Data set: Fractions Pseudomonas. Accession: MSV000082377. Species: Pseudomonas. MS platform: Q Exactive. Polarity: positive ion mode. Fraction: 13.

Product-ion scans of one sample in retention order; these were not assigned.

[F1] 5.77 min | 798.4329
|| m/z (Th) || Height ||
|| 137.0054 || 4.3 ||
|| 190.0319 || 17.6 ||
|| 201.0906 || 7.2 ||
|| 272.1765 || 10.3 ||
|| 424.1935 || 100.0 ||

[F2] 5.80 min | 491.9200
|| m/z (Th) || Height ||
|| 98.8672 || 1.7 ||
|| 291.9618 || 24.4 ||
|| 293.9573 || 13.5 ||
|| 408.7450 || 1.8 ||
|| 410.9965 || 2.6 ||
|| 491.9147 || 100.0 ||

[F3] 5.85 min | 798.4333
|| m/z (Th) || Height ||
|| 137.0054 || 4.1 ||
|| 190.0318 || 18.9 ||
|| 201.0905 || 6.8 ||
|| 272.1766 || 10.1 ||
|| 288.1949 || 4.5 ||
|| 424.1935 || 100.0 ||

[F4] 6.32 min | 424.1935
|| m/z (Th) || Height ||
|| 120.0443 || 13.5 ||
|| 137.0053 || 9.2 ||
|| 188.0835 || 1.6 ||
|| 190.0319 || 37.3 ||
|| 201.0907 || 20.4 ||
|| 272.1765 || 20.9 ||
|| 288.1949 || 6.1 ||
|| 305.1559 || 7.6 ||
|| 306.1102 || 1.8 ||
|| 390.2040 || 5.5 ||
|| 424.1935 || 100.0 ||

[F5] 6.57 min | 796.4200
|| m/z (Th) || Height ||
|| 190.0319 || 17.0 ||
|| 201.0907 || 7.7 ||
|| 272.1765 || 10.1 ||
|| 373.2303 || 15.8 ||
|| 424.1936 || 100.0 ||

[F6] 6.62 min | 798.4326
|| m/z (Th) || Height ||
|| 120.0444 || 4.1 ||
|| 137.0054 || 4.5 ||
|| 190.0318 || 17.5 ||
|| 201.0906 || 8.0 ||
|| 272.1766 || 10.2 ||
|| 424.1935 || 100.0 ||

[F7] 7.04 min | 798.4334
|| m/z (Th) || Height ||
|| 137.0054 || 4.5 ||
|| 190.0319 || 19.4 ||
|| 201.0906 || 7.5 ||
|| 272.1766 || 10.6 ||
|| 288.1952 || 4.6 ||
|| 305.1563 || 4.0 ||
|| 375.2469 || 4.0 ||
|| 424.1936 || 100.0 ||

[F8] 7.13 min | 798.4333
|| m/z (Th) || Height ||
|| 137.0054 || 4.7 ||
|| 190.0319 || 18.2 ||
|| 201.0907 || 7.8 ||
|| 272.1768 || 10.6 ||
|| 288.1953 || 4.4 ||
|| 305.1563 || 4.3 ||
|| 424.1937 || 100.0 ||

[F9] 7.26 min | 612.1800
|| m/z (Th) || Height ||
|| 91.0573 || 100.0 ||
|| 93.0542 || 7.8 ||
|| 149.0448 || 6.2 ||
|| 167.0551 || 36.5 ||
|| 221.0844 || 15.9 ||
|| 239.0947 || 42.0 ||
|| 240.0959 || 14.6 ||
|| 241.0950 || 14.5 ||
|| 268.9775 || 5.7 ||
|| 270.9759 || 6.4 ||
|| 285.0080 || 46.6 ||
|| 286.0088 || 23.6 ||
|| 287.0070 || 40.6 ||
|| 299.0608 || 30.2 ||
|| 300.0616 || 13.3 ||
|| 301.0583 || 40.7 ||
|| 346.9750 || 7.7 ||
|| 355.0700 || 53.4 ||
|| 356.0720 || 32.2 ||
|| 357.0672 || 77.1 ||
|| 375.0800 || 13.1 ||
|| 420.9941 || 14.2 ||

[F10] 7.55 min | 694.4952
|| m/z (Th) || Height ||
|| 327.0781 || 13.7 ||
|| 383.1411 || 31.7 ||
|| 439.2025 || 64.3 ||
|| 495.2650 || 100.0 ||
|| 551.3277 || 45.8 ||
|| 607.3898 || 49.0 ||
|| 663.4496 || 33.4 ||

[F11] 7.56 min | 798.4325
|| m/z (Th) || Height ||
|| 137.0054 || 4.1 ||
|| 190.0319 || 18.5 ||
|| 201.0905 || 7.9 ||
|| 272.1766 || 10.3 ||
|| 424.1935 || 100.0 ||

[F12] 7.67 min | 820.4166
|| m/z (Th) || Height ||
|| 241.0405 || 11.5 ||
|| 395.2115 || 12.1 ||
|| 396.2222 || 9.4 ||
|| 446.1759 || 100.0 ||
|| 820.4135 || 10.2 ||

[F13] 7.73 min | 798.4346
|| m/z (Th) || Height ||
|| 190.0321 || 17.1 ||
|| 272.1768 || 9.7 ||
|| 341.2582 || 6.2 ||
|| 375.2463 || 13.3 ||
|| 424.1938 || 100.0 ||
